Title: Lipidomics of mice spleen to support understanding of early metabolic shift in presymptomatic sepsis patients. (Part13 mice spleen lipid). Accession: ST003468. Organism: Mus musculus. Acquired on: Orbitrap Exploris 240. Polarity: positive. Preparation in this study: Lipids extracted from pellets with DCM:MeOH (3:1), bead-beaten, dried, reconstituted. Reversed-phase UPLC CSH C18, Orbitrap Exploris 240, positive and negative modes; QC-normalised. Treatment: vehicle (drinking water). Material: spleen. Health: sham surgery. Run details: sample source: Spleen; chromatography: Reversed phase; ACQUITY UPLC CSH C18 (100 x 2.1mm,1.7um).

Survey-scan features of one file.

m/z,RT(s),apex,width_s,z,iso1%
705.591,452,9.6e6,8,1,42
852.230,452,4.1e7,7,1,78
908.293,452,7.6e6,7,1,81
817.193,452,5.6e6,6,1,75
836.199,452,4.6e6,7,1,78
830.567,453,5.7e6,12,1,56
808.585,454,1.9e8,9,1,50
880.262,454,1.7e7,6,1,77
790.538,454,1.5e7,9,1,53
700.573,454,4.6e6,7,1,42
202.078,455,5.4e6,12,-,-
812.544,456,2.7e7,8,1,52
758.569,458,7.7e8,8,1,47
790.576,458,7.3e6,8,1,54
796.525,458,6.5e6,9,1,47
780.551,459,2.5e7,9,1,49
741.195,459,2.8e7,8,1,71
669.155,459,5.5e6,8,1,58
776.232,460,4.5e7,8,1,74
804.264,461,1.3e7,7,1,67
838.560,461,6.0e6,8,1,55
700.234,471,6.8e7,7,1,66
788.544,473,6.4e6,9,1,47
784.585,473,1.4e8,8,1,49
834.601,473,3.0e7,8,1,52
806.567,473,7.2e6,8,1,49
740.523,474,3.4e7,8,1,47
720.554,477,1.7e7,10,1,40
792.591,480,1.1e7,10,1,52
946.201,482,6.6e6,8,-,-
889.233,482,5.1e6,8,1,84
924.270,483,1.0e9,9,1,88
952.301,483,4.6e7,9,1,89
925.173,483,4.9e6,8,-,-
926.171,483,4.7e6,8,1,57
980.333,484,3.8e7,9,1,92
966.317,484,1.2e7,9,1,86
947.197,484,6.2e6,9,1,59
925.393,484,6.0e6,8,1,89
359.029,484,4.6e6,8,-,-
850.251,484,1.5e7,9,1,74
945.199,484,7.0e6,9,-,-
355.070,484,4.9e6,8,-,-
891.233,484,4.8e6,6,1,38
744.176,484,4.7e6,7,1,72
202.078,485,1.3e7,8,1,13
743.175,485,5.6e6,8,-,-
766.538,488,2.1e7,10,1,47
880.262,490,2.0e7,8,1,77
753.613,491,8.3e7,8,1,45
908.293,491,1.5e7,10,1,83
752.607,491,5.4e6,8,-,-
852.230,492,3.3e7,8,1,82
894.278,492,6.3e6,8,1,91
857.185,492,5.6e6,8,1,79
873.160,492,4.9e6,8,1,77
817.193,492,4.5e6,7,1,81
818.606,492,1.8e7,10,1,49
810.601,493,1.7e7,10,1,50
716.523,494,1.0e7,9,1,44
784.585,495,4.9e7,10,1,49
766.575,495,2.9e7,8,1,52
746.570,495,6.3e6,12,1,47
748.528,498,4.9e7,8,1,47
776.232,498,6.9e6,9,1,73
796.585,509,5.6e6,9,1,50
742.538,509,5.2e6,11,1,48
718.575,511,4.8e6,26,1,41
774.543,513,7.8e6,13,1,50
768.590,521,4.8e7,11,1,49
772.585,530,4.7e6,11,1,47
794.606,532,8.9e7,13,1,51
1104.171,538,5.2e6,12,1,100
724.528,540,8.6e7,9,1,45
810.601,540,5.2e7,10,1,51
820.621,540,6.9e6,10,1,52
745.594,542,1.5e7,12,1,26
731.606,542,3.0e7,10,1,48
744.590,544,3.0e7,13,-,-
834.601,545,4.6e7,10,1,52
734.569,550,1.0e9,9,1,45
750.543,550,4.1e7,12,1,48
756.551,550,3.7e7,11,-,-
1468.132,550,1.4e7,7,1,89
202.078,551,6.2e6,12,1,14
757.555,552,1.7e7,11,1,26
772.526,552,9.9e6,12,-,-
837.618,552,4.5e6,19,-,-
770.605,553,1.8e7,11,1,49
840.575,553,8.8e6,10,1,49
798.541,566,4.6e6,12,1,53
760.585,567,3.8e8,13,1,47
782.567,567,1.9e7,12,1,48
818.279,572,1.5e8,9,1,78
926.251,573,6.0e6,10,1,86
846.311,573,4.9e6,9,1,77
610.184,574,2.3e7,9,1,57
752.559,575,5.5e6,14,1,58
520.509,582,8.3e6,8,1,39
560.502,582,7.3e6,9,1,41
538.519,582,1.2e7,8,1,40
790.560,583,6.9e6,10,1,46
768.554,583,6.1e6,10,1,47
832.582,586,1.5e7,8,1,52
810.600,587,3.5e8,9,1,49
792.554,587,4.3e7,8,1,50
786.601,589,8.3e7,12,1,49
899.185,591,4.4e6,10,1,40
834.220,591,1.6e7,9,1,75
894.187,592,5.4e7,9,1,86
836.616,593,2.3e7,11,1,55
936.234,593,5.1e6,9,1,89
922.218,593,1.2e7,9,1,89
808.583,610,4.8e6,10,1,50
1012.268,610,5.9e6,10,1,93
786.601,611,1.4e8,10,1,49
984.237,612,1.4e7,10,1,94
813.620,612,5.3e6,16,-,-
812.616,614,1.0e7,17,-,-
718.538,614,4.6e6,14,1,42
1044.204,619,1.2e7,11,1,100
862.251,625,1.2e7,8,1,86
774.253,626,3.9e7,9,1,75
817.193,627,9.1e6,10,-,-
834.220,627,1.1e8,9,1,78
718.575,627,7.7e6,11,-,-
818.194,629,7.0e6,9,1,79
998.289,631,6.2e8,11,1,97
1054.352,631,1.8e7,8,1,100
1026.320,631,1.8e7,12,1,96
1040.334,631,7.1e6,10,1,94
1019.217,631,4.5e6,10,1,81
768.554,631,1.0e8,10,1,47
202.078,632,1.6e7,9,1,13
750.558,633,7.8e6,12,-,-
998.425,633,4.5e6,10,1,90
1371.962,635,6.1e6,7,-,-
751.562,635,4.6e6,10,-,-
736.543,635,2.8e8,10,1,54
663.454,635,1.2e8,10,1,48
680.480,635,8.7e7,10,1,47
722.528,635,3.2e7,11,1,50
1398.990,635,2.7e7,8,1,93
685.436,635,1.7e7,11,1,51
1342.927,635,1.7e7,7,1,100
701.410,635,1.3e7,12,1,47
1347.881,635,4.7e6,8,1,93
764.574,636,1.4e7,10,1,53
708.512,637,5.8e7,11,1,52
706.496,637,7.1e6,8,1,57
1370.958,637,5.6e6,7,-,-
794.569,640,7.9e6,11,1,51
796.621,640,7.1e6,12,1,54
984.237,643,9.8e6,10,-,-
985.238,643,9.8e6,10,1,88
834.220,654,7.9e6,10,1,75
720.590,655,3.1e7,14,1,44
634.541,657,1.6e7,9,1,42
639.496,658,1.0e7,9,1,45
655.470,658,8.3e6,10,1,46
744.554,659,1.3e7,11,1,46
812.616,659,1.2e7,12,1,50
752.559,663,1.8e7,11,1,49
776.559,664,1.0e7,11,1,53
746.606,667,5.9e7,14,1,47
1044.204,672,5.1e6,27,1,100
834.220,687,2.9e7,11,1,79
796.622,695,6.5e6,14,1,50
736.543,705,6.5e6,13,1,52
752.559,719,1.9e7,12,1,48
838.632,719,6.2e6,13,1,53
759.638,723,5.6e6,13,1,48
984.237,728,8.4e6,12,1,93
762.601,732,1.9e7,14,1,47
684.203,738,1.7e7,11,1,65
892.298,754,1.0e8,11,1,84
811.669,754,2.0e7,12,1,55
788.616,755,2.3e7,25,1,50
920.330,755,7.2e6,9,1,84
908.239,761,7.5e6,11,1,88
1040.299,769,6.5e6,12,1,96
796.585,770,8.9e6,13,1,52
984.237,784,2.3e7,8,1,94
1012.268,784,4.8e6,7,1,97
610.541,788,4.3e7,5,1,41
615.496,788,2.7e7,5,1,42
631.470,788,9.6e6,5,1,44
1208.003,788,4.9e6,4,1,80
638.572,788,4.5e6,5,1,50
774.253,789,3.9e7,4,1,74
667.177,789,1.5e7,4,1,56
757.227,789,1.0e7,4,1,68
1072.308,792,1.2e9,4,1,103
1128.370,792,6.2e7,5,1,107
1100.337,792,3.5e7,5,1,100
202.078,792,2.0e7,5,1,12
1115.352,792,1.8e7,5,1,82
1114.351,792,1.6e7,5,-,-
1073.460,792,9.0e6,5,1,76
1073.186,792,7.1e6,3,-,-
